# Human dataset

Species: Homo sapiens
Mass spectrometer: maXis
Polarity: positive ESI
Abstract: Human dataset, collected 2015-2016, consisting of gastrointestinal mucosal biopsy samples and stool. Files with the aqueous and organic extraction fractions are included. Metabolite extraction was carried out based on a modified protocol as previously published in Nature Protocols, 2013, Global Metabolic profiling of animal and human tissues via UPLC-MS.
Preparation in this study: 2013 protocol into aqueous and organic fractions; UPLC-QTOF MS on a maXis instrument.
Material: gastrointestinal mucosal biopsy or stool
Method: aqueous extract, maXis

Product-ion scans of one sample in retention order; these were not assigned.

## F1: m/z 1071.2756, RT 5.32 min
# m/e	I
104.059	26
129.110	31
149.082	18
187.155	21
197.140	15
201.136	20
215.152	23
217.089	13
228.184	16
229.134	17
243.149	22
260.121	100
261.126	15
344.205	25
373.213	44
374.220	14
383.180	19
401.195	15
619.360	19
674.932	15
731.475	14
961.607	12

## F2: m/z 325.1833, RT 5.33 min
# m/e	I
109.049	100
110.052	8
116.054	18
140.053	5
156.086	9
166.071	19
221.072	16
222.080	10
227.082	11
234.080	42
235.087	9
236.097	10
238.076	10
242.106	14
246.081	7
247.088	36
248.092	6
250.112	9
262.112	86
263.115	17
307.173	8
325.182	51

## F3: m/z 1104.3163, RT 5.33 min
# m/e	I
104.057	8
129.107	33
136.080	11
155.088	7
166.093	6
172.122	31
200.147	7
212.112	13
217.145	100
218.148	12
219.142	6
223.115	8
226.128	7
227.112	9
230.122	11
244.139	6
245.141	25
297.203	12
325.199	10
329.193	7
612.322	11
740.420	11

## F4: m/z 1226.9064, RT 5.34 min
# m/e	I
129.107	15
136.080	7
166.091	7
169.104	7
172.121	17
212.110	12
217.145	100
218.148	13
226.127	7
227.111	6
228.142	6
230.122	9
245.141	25
270.152	7
297.202	11
325.198	13
329.197	6
343.208	6
412.238	7
541.278	7
612.323	6
740.420	14

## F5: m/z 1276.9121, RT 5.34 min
# m/e	I
129.106	84
136.079	57
146.068	44
177.038	41
185.096	41
231.051	40
238.125	58
256.139	90
302.146	40
308.103	39
329.163	59
339.180	88
357.188	50
374.216	42
384.200	39
468.126	42
469.252	45
485.252	100
536.185	57
537.165	44
565.175	42
766.231	96

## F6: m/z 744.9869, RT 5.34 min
# m/e	I
104.056	14
110.075	27
120.085	83
129.107	67
136.081	100
141.108	23
166.093	48
169.102	18
169.139	15
185.100	15
197.136	14
216.107	17
226.127	20
230.122	19
235.066	16
235.126	18
237.142	18
238.126	18
256.138	22
292.090	17
339.179	23
465.143	16

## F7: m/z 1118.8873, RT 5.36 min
# m/e	I
104.055	23
129.104	23
136.078	17
235.060	11
238.123	20
256.133	15
258.095	11
292.083	40
305.103	44
329.153	12
339.172	14
357.183	14
363.122	11
408.114	29
431.148	33
465.136	100
466.139	23
467.135	15
467.233	11
485.243	22
536.174	33
537.177	11

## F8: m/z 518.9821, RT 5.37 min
# m/e	I
69.992	18
102.070	27
103.073	24
111.072	21
124.083	38
133.087	100
144.079	44
168.107	32
176.101	18
177.115	86
188.106	19
195.131	17
196.088	22
222.143	22
241.141	18
251.080	25
262.127	21
277.104	22
312.044	17
345.185	18
384.985	20
403.223	19

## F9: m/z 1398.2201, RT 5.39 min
# m/e	I
104.053	22
129.101	13
185.093	7
238.119	10
256.131	14
292.080	24
305.100	30
339.166	13
357.179	14
363.116	11
374.204	8
408.109	21
431.144	24
432.144	7
465.132	100
466.133	24
467.129	14
467.228	11
485.236	21
536.169	42
537.170	13
538.164	11

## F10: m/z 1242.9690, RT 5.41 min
# m/e	I
104.053	29
129.102	22
136.076	12
235.057	10
237.130	10
238.119	12
256.129	14
258.091	13
292.079	31
305.098	34
339.165	13
357.177	22
363.115	11
408.108	30
431.141	37
465.128	100
466.131	26
467.128	18
467.223	14
485.235	32
536.165	54
537.167	12

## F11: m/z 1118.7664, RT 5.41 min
# m/e	I
104.053	25
129.102	24
136.076	20
157.096	12
230.112	12
235.056	17
238.117	19
256.128	19
258.089	11
292.079	48
305.098	51
339.165	15
357.177	21
408.107	28
431.140	34
465.128	100
466.131	26
467.125	15
467.224	12
485.234	37
536.166	40
537.166	13

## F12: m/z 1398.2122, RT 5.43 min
# m/e	I
104.053	16
129.102	9
230.113	9
256.128	12
258.090	10
292.078	21
305.098	28
339.165	18
357.176	15
363.115	10
408.107	20
410.103	10
431.140	36
465.130	100
466.133	18
467.125	16
467.225	8
485.237	24
486.234	10
536.164	52
537.168	9
538.164	9
